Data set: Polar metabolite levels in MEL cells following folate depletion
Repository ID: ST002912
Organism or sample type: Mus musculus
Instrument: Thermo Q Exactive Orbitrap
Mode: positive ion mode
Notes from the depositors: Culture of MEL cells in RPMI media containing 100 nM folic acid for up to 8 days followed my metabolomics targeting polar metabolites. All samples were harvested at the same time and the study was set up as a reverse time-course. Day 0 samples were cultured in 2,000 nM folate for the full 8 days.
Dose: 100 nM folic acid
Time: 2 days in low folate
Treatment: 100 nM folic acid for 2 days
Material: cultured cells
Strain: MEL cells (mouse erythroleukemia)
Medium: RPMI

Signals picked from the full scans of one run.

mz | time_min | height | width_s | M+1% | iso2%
799.669 | 1.77 | 2.8e5 | 49 | - | -
648.422 | 1.77 | 2.5e5 | 9 | - | -
392.254 | 1.77 | 2.4e5 | 13 | - | -
528.410 | 1.77 | 2.3e5 | 7 | 15 | -
488.358 | 1.77 | 2.3e5 | 14 | - | -
458.347 | 1.77 | 2.2e5 | 7 | - | -
887.562 | 1.77 | 2.2e5 | 6 | - | -
396.331 | 1.77 | 2.2e5 | 4 | - | -
358.295 | 1.77 | 2.0e5 | 14 | - | -
342.299 | 1.77 | 2.0e5 | 7 | - | -
462.398 | 1.77 | 1.7e5 | 4 | - | -
414.320 | 1.77 | 1.7e5 | 9 | 17 | -
336.325 | 1.77 | 1.6e5 | 4 | - | -
407.355 | 1.77 | 1.5e5 | 4 | - | -
333.210 | 1.77 | 1.5e5 | 7 | - | -
490.375 | 1.77 | 1.4e5 | 9 | - | -
372.065 | 1.77 | 5.3e5 | 9 | - | -
316.320 | 1.77 | 3.6e5 | 23 | - | -
528.271 | 1.77 | 2.6e5 | 16 | - | -
472.339 | 1.77 | 2.2e5 | 16 | 17 | -
343.187 | 1.79 | 7.7e5 | 9 | - | -
675.541 | 1.79 | 7.5e5 | 14 | - | -
729.590 | 1.79 | 5.4e5 | 14 | - | -
550.351 | 1.79 | 5.2e5 | 14 | - | -
391.229 | 1.79 | 4.6e5 | 9 | - | -
526.313 | 1.79 | 3.8e5 | 17 | 46 | -
694.564 | 1.79 | 3.6e5 | 9 | - | -
409.280 | 1.79 | 2.8e5 | 9 | - | -
622.406 | 1.79 | 2.7e5 | 13 | - | -
419.372 | 1.79 | 2.6e5 | 11 | - | -
570.282 | 1.79 | 2.4e5 | 11 | - | -
440.357 | 1.79 | 2.3e5 | 9 | - | -
508.303 | 1.79 | 2.1e5 | 16 | - | -
357.167 | 1.79 | 2.1e5 | 4 | - | -
506.287 | 1.79 | 2.0e5 | 10 | - | -
402.224 | 1.79 | 2.0e5 | 7 | - | -
335.278 | 1.79 | 1.7e5 | 13 | - | -
432.368 | 1.79 | 1.5e5 | 9 | - | -
296.258 | 1.79 | 1.4e5 | 4 | - | -
294.206 | 1.79 | 1.3e5 | 7 | - | -
422.383 | 1.80 | 4.1e5 | 18 | - | -
350.326 | 1.80 | 2.2e5 | 9 | - | -
388.245 | 1.80 | 1.9e5 | 13 | - | -
332.206 | 1.81 | 7.6e5 | 13 | - | -
585.270 | 1.81 | 7.0e5 | 13 | - | -
450.352 | 1.81 | 6.1e5 | 14 | - | -
359.203 | 1.81 | 5.7e5 | 7 | - | -
392.345 | 1.81 | 4.6e5 | 13 | - | -
78.503 | 1.81 | 4.2e5 | 6 | - | -
776.640 | 1.81 | 4.1e5 | 16 | - | -
85.846 | 1.81 | 3.9e5 | 7 | - | -
91.743 | 1.81 | 3.5e5 | 20 | - | -
756.587 | 1.81 | 3.5e5 | 16 | - | -
815.691 | 1.81 | 2.9e5 | 24 | - | -
287.148 | 1.81 | 2.7e5 | 6 | - | -
522.320 | 1.81 | 2.6e5 | 14 | - | -
823.637 | 1.81 | 2.3e5 | 13 | - | -
452.394 | 1.81 | 2.0e5 | 13 | - | -
404.220 | 1.81 | 2.0e5 | 7 | - | -
446.312 | 1.81 | 1.8e5 | 4 | - | -
317.304 | 1.81 | 1.7e5 | 4 | - | -
484.383 | 1.81 | 1.7e5 | 14 | - | -
454.373 | 1.81 | 1.7e5 | 6 | - | -
328.248 | 1.81 | 1.5e5 | 6 | - | -
337.273 | 1.81 | 1.5e5 | 4 | - | -
378.357 | 1.82 | 2.6e5 | 19 | - | -
359.163 | 1.82 | 2.4e5 | 10 | - | -
297.242 | 1.82 | 1.6e5 | 9 | - | -
327.007 | 1.84 | 7.6e5 | 13 | 5 | 96
344.219 | 1.84 | 7.3e5 | 7 | - | -
466.328 | 1.84 | 6.4e5 | 17 | - | -
571.358 | 1.84 | 4.3e5 | 13 | - | -
330.263 | 1.84 | 3.2e5 | 14 | - | -
313.143 | 1.84 | 3.1e5 | 7 | - | -
584.327 | 1.84 | 3.0e5 | 10 | - | -
437.312 | 1.84 | 2.9e5 | 11 | - | -
331.001 | 1.84 | 2.8e5 | 10 | - | -
438.378 | 1.84 | 2.6e5 | 16 | - | -
548.371 | 1.84 | 2.4e5 | 16 | - | -
324.216 | 1.84 | 2.4e5 | 14 | - | -
387.192 | 1.84 | 1.9e5 | 4 | - | -
421.241 | 1.84 | 1.8e5 | 3 | - | -
377.325 | 1.84 | 1.8e5 | 4 | - | -
344.315 | 1.84 | 1.8e5 | 9 | - | -
267.195 | 1.84 | 1.6e5 | 6 | - | -
340.292 | 1.84 | 1.6e5 | 4 | - | -
333.299 | 1.84 | 1.6e5 | 6 | - | -
426.342 | 1.84 | 1.6e5 | 7 | - | -
344.207 | 1.84 | 1.5e5 | 4 | - | -
432.251 | 1.84 | 1.5e5 | 7 | - | -
480.272 | 1.84 | 1.5e5 | 9 | - | -
356.242 | 1.84 | 7.2e5 | 7 | 22 | -
363.310 | 1.84 | 3.2e5 | 16 | - | -
394.352 | 1.84 | 2.7e5 | 24 | - | -
548.298 | 1.84 | 7.3e4 | 13 | - | -
357.355 | 1.84 | 7.2e4 | 26 | - | -
423.287 | 1.84 | 6.9e4 | 24 | - | -
290.141 | 1.86 | 5.9e5 | 6 | - | -
904.588 | 1.86 | 3.7e5 | 19 | - | -
374.062 | 1.86 | 3.4e5 | 13 | 10 | 57
623.316 | 1.86 | 3.2e5 | 6 | - | -
536.371 | 1.86 | 3.1e5 | 17 | 18 | -
506.360 | 1.86 | 2.9e5 | 16 | - | -
256.180 | 1.86 | 2.8e5 | 7 | - | -
538.350 | 1.86 | 2.0e5 | 4 | - | -
546.282 | 1.86 | 1.8e5 | 9 | - | -
344.242 | 1.86 | 1.8e5 | 10 | - | -
374.289 | 1.86 | 1.7e5 | 9 | - | -
415.211 | 1.86 | 1.6e5 | 13 | - | -
360.180 | 1.86 | 1.6e5 | 11 | - | -
363.289 | 1.86 | 1.5e5 | 13 | - | -
470.368 | 1.86 | 1.4e5 | 7 | - | -
284.185 | 1.86 | 1.4e5 | 10 | - | -
341.304 | 1.86 | 1.4e5 | 6 | - | -
311.185 | 1.87 | 4.9e5 | 7 | - | -
538.386 | 1.87 | 2.4e5 | 14 | - | -
543.327 | 1.87 | 8.0e4 | 13 | - | -
546.355 | 1.89 | 9.3e5 | 17 | 30 | -
570.355 | 1.89 | 9.0e5 | 17 | - | -
508.340 | 1.89 | 8.8e5 | 14 | - | -
814.686 | 1.89 | 7.8e5 | 71 | - | -
550.386 | 1.89 | 7.5e5 | 20 | 49 | -
284.221 | 1.89 | 6.3e5 | 7 | - | -
352.305 | 1.89 | 5.8e5 | 10 | - | -
408.084 | 1.89 | 5.4e5 | 14 | - | -
397.270 | 1.89 | 5.0e5 | 14 | - | -
759.603 | 1.89 | 4.6e5 | 9 | - | -
494.360 | 1.89 | 4.4e5 | 14 | - | -
280.175 | 1.89 | 4.1e5 | 7 | - | -
555.291 | 1.89 | 4.0e5 | 14 | - | -
353.304 | 1.89 | 3.6e5 | 7 | - | -
496.377 | 1.89 | 3.6e5 | 17 | - | -
573.302 | 1.89 | 3.3e5 | 14 | - | -
464.312 | 1.89 | 3.1e5 | 14 | - | -
308.206 | 1.89 | 3.1e5 | 7 | - | -
420.331 | 1.89 | 3.0e5 | 21 | - | -
288.253 | 1.89 | 2.8e5 | 10 | - | -
636.422 | 1.89 | 2.8e5 | 13 | - | -
320.170 | 1.89 | 2.7e5 | 7 | - | -
502.291 | 1.89 | 2.3e5 | 17 | 18 | -
432.237 | 1.89 | 2.2e5 | 6 | - | -
460.269 | 1.89 | 2.2e5 | 26 | - | -
548.333 | 1.89 | 2.1e5 | 10 | - | -
316.211 | 1.89 | 2.0e5 | 6 | - | -
532.303 | 1.89 | 2.0e5 | 6 | - | -
322.258 | 1.89 | 2.0e5 | 3 | - | -
424.305 | 1.89 | 1.9e5 | 6 | - | -
346.258 | 1.89 | 1.9e5 | 13 | - | -
364.196 | 1.89 | 1.7e5 | 4 | - | -
538.422 | 1.89 | 1.7e5 | 13 | - | -
309.226 | 1.89 | 1.6e5 | 7 | - | -
400.305 | 1.89 | 1.6e5 | 13 | - | -
471.307 | 1.89 | 1.6e5 | 11 | - | -
277.199 | 1.89 | 1.6e5 | 6 | - | -
393.240 | 1.89 | 1.5e5 | 6 | - | -
384.295 | 1.89 | 1.5e5 | 7 | - | -
428.275 | 1.89 | 3.0e5 | 14 | - | -
356.352 | 1.91 | 5.2e5 | 20 | - | -
329.279 | 1.91 | 4.1e5 | 8 | - | -
289.292 | 1.91 | 3.5e5 | 14 | - | -
496.302 | 1.91 | 3.5e5 | 13 | - | -
379.248 | 1.91 | 2.7e5 | 4 | - | -
467.332 | 1.91 | 2.7e5 | 7 | - | -
348.201 | 1.91 | 2.6e5 | 11 | - | -
263.149 | 1.91 | 2.0e5 | 6 | - | -
357.235 | 1.91 | 1.9e5 | 6 | - | -
318.227 | 1.91 | 1.8e5 | 4 | - | -
269.211 | 1.91 | 1.6e5 | 4 | - | -
332.279 | 1.91 | 1.6e5 | 13 | - | -
326.252 | 1.91 | 1.5e5 | 4 | - | -
360.310 | 1.91 | 1.4e5 | 11 | - | -
324.274 | 1.91 | 1.4e5 | 9 | - | -
384.275 | 1.91 | 1.2e5 | 4 | - | -
542.323 | 1.91 | 3.2e5 | 15 | - | -
280.211 | 1.91 | 2.3e5 | 7 | - | -
410.081 | 1.91 | 7.8e4 | 16 | - | -
496.268 | 1.91 | 7.5e4 | 11 | - | -
518.321 | 1.93 | 8.6e5 | 17 | - | -
273.253 | 1.93 | 6.9e5 | 26 | - | -
785.648 | 1.93 | 5.3e5 | 49 | - | -
330.336 | 1.93 | 5.0e5 | 23 | - | -
374.123 | 1.93 | 4.2e5 | 15 | - | -
259.238 | 1.93 | 2.8e5 | 4 | - | -
652.411 | 1.93 | 2.7e5 | 9 | - | -
266.196 | 1.93 | 2.2e5 | 6 | - | -
255.159 | 1.93 | 2.2e5 | 6 | - | -
372.238 | 1.93 | 2.1e5 | 11 | - | -
221.137 | 1.93 | 2.1e5 | 10 | - | -
331.247 | 1.93 | 2.1e5 | 6 | - | -
260.131 | 1.93 | 2.0e5 | 9 | - | -
302.232 | 1.93 | 2.0e5 | 6 | - | -
262.147 | 1.93 | 1.8e5 | 4 | - | -
79.952 | 1.93 | 1.6e5 | 7 | - | -
500.304 | 1.93 | 1.5e5 | 9 | - | -
286.117 | 1.93 | 1.5e5 | 6 | - | -
302.196 | 1.93 | 1.5e5 | 4 | - | -
408.223 | 1.93 | 1.4e5 | 9 | - | -
296.206 | 1.93 | 1.3e5 | 4 | - | -
331.204 | 1.96 | 7.2e5 | 9 | - | -
564.358 | 1.96 | 6.7e5 | 11 | - | -
262.164 | 1.96 | 5.9e5 | 8 | - | -
234.133 | 1.96 | 5.1e5 | 9 | - | -
621.300 | 1.96 | 4.4e5 | 16 | - | -
300.216 | 1.96 | 4.1e5 | 8 | - | -
608.385 | 1.96 | 4.0e5 | 13 | - | -
192.138 | 1.96 | 3.6e5 | 7 | - | -
376.305 | 1.96 | 3.4e5 | 10 | - | -
761.616 | 1.96 | 3.3e5 | 11 | - | -
481.348 | 1.96 | 3.3e5 | 17 | - | -
504.341 | 1.96 | 3.2e5 | 14 | - | -
731.605 | 1.96 | 2.9e5 | 16 | - | -
517.330 | 1.96 | 2.8e5 | 11 | - | -
276.138 | 1.96 | 2.6e5 | 7 | - | -
207.159 | 1.96 | 2.6e5 | 6 | - | -
425.302 | 1.96 | 2.2e5 | 19 | - | -
440.313 | 1.96 | 2.1e5 | 14 | - | -
288.180 | 1.96 | 2.1e5 | 6 | - | -
464.283 | 1.96 | 2.1e5 | 10 | - | -
627.533 | 1.96 | 2.0e5 | 6 | - | -
313.273 | 1.96 | 1.9e5 | 9 | - | -
398.289 | 1.96 | 1.8e5 | 10 | - | -
72.081 | 1.96 | 1.8e5 | 7 | - | -
325.248 | 1.96 | 1.8e5 | 7 | - | -
317.279 | 1.96 | 1.8e5 | 6 | - | -
254.211 | 1.96 | 1.8e5 | 6 | - | -
328.320 | 1.96 | 1.7e5 | 6 | - | -
409.087 | 1.96 | 1.7e5 | 4 | - | -
418.316 | 1.96 | 1.6e5 | 4 | - | -
534.295 | 1.96 | 1.5e5 | 9 | - | -
307.247 | 1.96 | 1.5e5 | 10 | - | -
328.196 | 1.96 | 1.5e5 | 6 | - | -
478.292 | 1.96 | 1.4e5 | 6 | - | -
350.216 | 1.96 | 1.4e5 | 3 | - | -
365.301 | 1.96 | 1.6e5 | 14 | - | -
304.248 | 1.96 | 7.0e4 | 14 | - | -
398.274 | 1.96 | 6.8e4 | 14 | - | -
163.133 | 1.98 | 7.9e5 | 9 | - | -
225.196 | 1.98 | 4.2e5 | 14 | - | -
212.201 | 1.98 | 3.6e5 | 7 | - | -
452.276 | 1.98 | 3.6e5 | 14 | - | -
466.292 | 1.98 | 2.6e5 | 13 | - | -
296.243 | 1.98 | 2.3e5 | 7 | - | -
454.328 | 1.98 | 2.1e5 | 14 | - | -
478.328 | 1.98 | 1.8e5 | 6 | - | -
258.206 | 1.98 | 1.7e5 | 4 | - | -
270.206 | 1.98 | 1.7e5 | 9 | - | -
448.362 | 1.98 | 1.6e5 | 24 | - | -
348.274 | 1.98 | 1.6e5 | 10 | - | -
318.191 | 1.98 | 1.5e5 | 4 | - | -
507.363 | 1.98 | 1.3e5 | 13 | - | -
536.407 | 1.98 | 1.3e5 | 16 | - | -
258.242 | 1.98 | 1.3e5 | 7 | - | -
434.338 | 1.98 | 1.2e5 | 14 | - | -
375.126 | 1.98 | 1.2e5 | 4 | - | -
465.376 | 1.98 | 1.2e5 | 9 | - | -
497.380 | 1.98 | 1.2e5 | 11 | - | -
370.306 | 1.98 | 1.1e5 | 6 | - | -
303.300 | 1.98 | 1.1e5 | 4 | - | -
284.170 | 1.99 | 1.6e5 | 6 | - | -
204.105 | 2.01 | 5.1e5 | 6 | - | -
484.366 | 2.01 | 4.5e5 | 17 | - | -
324.164 | 2.01 | 3.5e5 | 7 | - | -
509.343 | 2.01 | 3.0e5 | 16 | - | -
552.329 | 2.01 | 2.3e5 | 12 | - | -
358.367 | 2.01 | 1.9e5 | 26 | - | -
317.189 | 2.01 | 1.7e5 | 6 | - | -
842.660 | 2.01 | 1.6e5 | 6 | - | -
265.190 | 2.01 | 1.6e5 | 6 | - | -
452.313 | 2.01 | 1.5e5 | 11 | - | -
288.216 | 2.01 | 1.5e5 | 6 | - | -
329.152 | 2.01 | 1.3e5 | 6 | - | -
361.272 | 2.01 | 1.2e5 | 17 | - | -
301.284 | 2.03 | 4.2e5 | 10 | 27 | -
371.228 | 2.03 | 4.1e5 | 10 | - | -
693.524 | 2.03 | 2.9e5 | 6 | - | -
519.325 | 2.03 | 2.6e5 | 16 | - | -
352.196 | 2.03 | 2.5e5 | 6 | - | -
516.304 | 2.03 | 2.3e5 | 11 | - | -
155.107 | 2.03 | 1.8e5 | 9 | - | -
274.201 | 2.03 | 1.7e5 | 9 | - | -
274.256 | 2.03 | 1.6e5 | 4 | - | -
700.525 | 2.03 | 1.5e5 | 6 | - | -
338.217 | 2.03 | 1.4e5 | 7 | - | -
331.339 | 2.03 | 1.4e5 | 4 | - | -
282.227 | 2.03 | 1.4e5 | 4 | - | -
303.264 | 2.03 | 1.2e5 | 6 | - | -
261.253 | 2.03 | 5.3e5 | 8 | - | -
343.295 | 2.05 | 8.3e5 | 13 | 24 | -
181.170 | 2.05 | 7.7e5 | 12 | - | -
440.276 | 2.05 | 6.0e5 | 13 | 24 | -
237.169 | 2.05 | 5.1e5 | 7 | - | -
242.175 | 2.05 | 4.4e5 | 10 | - | -
432.310 | 2.05 | 4.1e5 | 10 | 30 | -
268.175 | 2.05 | 2.4e5 | 4 | - | -
371.326 | 2.05 | 2.1e5 | 13 | - | -
791.539 | 2.05 | 2.0e5 | 16 | - | -
858.598 | 2.05 | 1.6e5 | 9 | - | -
257.222 | 2.05 | 1.5e5 | 6 | - | -
472.274 | 2.05 | 1.4e5 | 4 | - | -
353.047 | 2.05 | 1.1e5 | 3 | - | -
450.320 | 2.06 | 4.3e5 | 10 | 37 | -
280.139 | 2.06 | 3.5e5 | 7 | - | -
263.112 | 2.06 | 2.3e5 | 7 | - | -
460.311 | 2.06 | 1.2e5 | 9 | - | -
308.170 | 2.08 | 8.2e5 | 7 | 19 | -
285.180 | 2.08 | 2.5e5 | 12 | - | -
513.338 | 2.08 | 2.0e5 | 12 | - | -
198.185 | 2.08 | 1.9e5 | 7 | - | -
240.123 | 2.08 | 1.8e5 | 7 | - | -
470.313 | 2.08 | 1.4e5 | 14 | - | -
294.153 | 2.08 | 1.4e5 | 4 | - | -
306.227 | 2.08 | 1.0e5 | 4 | - | -
311.148 | 2.08 | 1.0e5 | 4 | - | -
282.191 | 2.08 | 1.3e5 | 9 | - | -
172.133 | 2.10 | 6.5e5 | 20 | - | -
282.279 | 2.10 | 5.9e5 | 23 | 22 | -
350.210 | 2.10 | 3.7e5 | 7 | - | -
305.152 | 2.10 | 2.7e5 | 6 | - | -
196.118 | 2.10 | 2.5e5 | 6 | - | -
258.115 | 2.10 | 2.4e5 | 13 | - | -
414.299 | 2.10 | 2.4e5 | 10 | - | -
200.164 | 2.10 | 2.3e5 | 14 | - | -
243.206 | 2.10 | 2.3e5 | 10 | - | -
279.170 | 2.10 | 2.2e5 | 6 | - | -
120.081 | 2.10 | 2.1e5 | 6 | - | -
254.159 | 2.10 | 2.1e5 | 7 | - | -
234.077 | 2.10 | 2.0e5 | 7 | - | -
390.284 | 2.10 | 2.0e5 | 10 | - | -
358.233 | 2.10 | 1.7e5 | 16 | - | -
510.319 | 2.10 | 1.7e5 | 16 | - | -
729.589 | 2.10 | 1.7e5 | 6 | - | -
229.199 | 2.10 | 1.7e5 | 13 | - | -
796.582 | 2.10 | 1.7e5 | 6 | - | -
296.170 | 2.10 | 1.5e5 | 7 | - | -
627.533 | 2.10 | 1.5e5 | 9 | - | -
280.263 | 2.10 | 1.5e5 | 13 | - | -
416.285 | 2.10 | 1.3e5 | 9 | - | -
294.190 | 2.10 | 1.2e5 | 10 | - | -
467.347 | 2.10 | 1.2e5 | 9 | - | -
397.378 | 2.10 | 1.1e5 | 4 | - | -
286.164 | 2.11 | 7.9e5 | 7 | 18 | -
298.273 | 2.11 | 7.7e5 | 14 | - | -
512.334 | 2.11 | 6.6e5 | 13 | - | -
495.379 | 2.11 | 2.0e5 | 13 | - | -
316.284 | 2.13 | 6.9e5 | 15 | - | -
212.164 | 2.13 | 6.4e5 | 10 | - | -
238.201 | 2.13 | 5.8e5 | 7 | - | -
258.133 | 2.13 | 3.4e5 | 6 | - | -
266.222 | 2.13 | 3.3e5 | 9 | 28 | -
286.273 | 2.13 | 3.3e5 | 19 | - | -
190.090 | 2.13 | 3.1e5 | 7 | - | -
203.139 | 2.13 | 2.0e5 | 6 | - | -
274.273 | 2.13 | 1.9e5 | 13 | - | -
199.180 | 2.13 | 1.8e5 | 14 | - | -
286.117 | 2.13 | 1.4e5 | 4 | - | -
327.201 | 2.13 | 1.9e5 | 7 | - | -
260.131 | 2.13 | 1.5e5 | 6 | - | -
164.074 | 2.15 | 8.9e5 | 9 | - | -
272.258 | 2.15 | 8.5e5 | 17 | 21 | -
275.232 | 2.15 | 7.2e5 | 7 | - | -
245.186 | 2.15 | 6.9e5 | 9 | - | -
372.258 | 2.15 | 2.7e5 | 7 | - | -
526.258 | 2.15 | 2.7e5 | 7 | 18 | -
217.191 | 2.15 | 2.5e5 | 13 | - | -
254.247 | 2.15 | 2.3e5 | 17 | - | -
450.269 | 2.15 | 1.9e5 | 7 | - | -
321.147 | 2.15 | 1.9e5 | 6 | - | -
407.311 | 2.15 | 1.8e5 | 7 | - | -
116.107 | 2.15 | 1.6e5 | 9 | - | -
252.144 | 2.15 | 1.4e5 | 7 | - | -
276.180 | 2.15 | 1.1e5 | 6 | - | -
350.181 | 2.15 | 1.1e5 | 9 | - | -
298.346 | 2.15 | 9.7e4 | 4 | - | -
412.245 | 2.15 | 9.6e4 | 6 | - | -
280.238 | 2.15 | 8.6e4 | 6 | - | -
310.185 | 2.15 | 1.4e5 | 6 | - | -
534.313 | 2.15 | 1.3e5 | 6 | - | -
484.302 | 2.15 | 1.0e5 | 9 | - | -
392.184 | 2.15 | 8.7e4 | 4 | - | -
233.138 | 2.17 | 6.3e5 | 4 | - | -
230.175 | 2.17 | 5.4e5 | 7 | - | -
478.301 | 2.17 | 3.6e5 | 5 | - | -
528.273 | 2.17 | 2.3e5 | 9 | 20 | -
210.133 | 2.17 | 2.1e5 | 6 | - | -
315.264 | 2.17 | 2.1e5 | 6 | - | -
158.117 | 2.17 | 2.0e5 | 14 | - | -
255.120 | 2.17 | 1.9e5 | 3 | - | -
230.140 | 2.17 | 1.9e5 | 13 | - | -
453.343 | 2.17 | 1.7e5 | 7 | - | -
836.541 | 2.17 | 1.6e5 | 26 | - | -
260.185 | 2.17 | 1.6e5 | 9 | - | -
299.277 | 2.17 | 1.5e5 | 12 | - | -
281.095 | 2.17 | 1.4e5 | 6 | - | -
437.242 | 2.17 | 1.3e5 | 6 | - | -
317.287 | 2.17 | 1.3e5 | 7 | - | -
440.204 | 2.17 | 1.2e5 | 4 | - | -
282.217 | 2.17 | 1.1e5 | 4 | - | -
269.222 | 2.17 | 1.1e5 | 6 | - | -
326.378 | 2.17 | 9.5e4 | 4 | - | -
314.268 | 2.17 | 9.4e4 | 7 | - | -
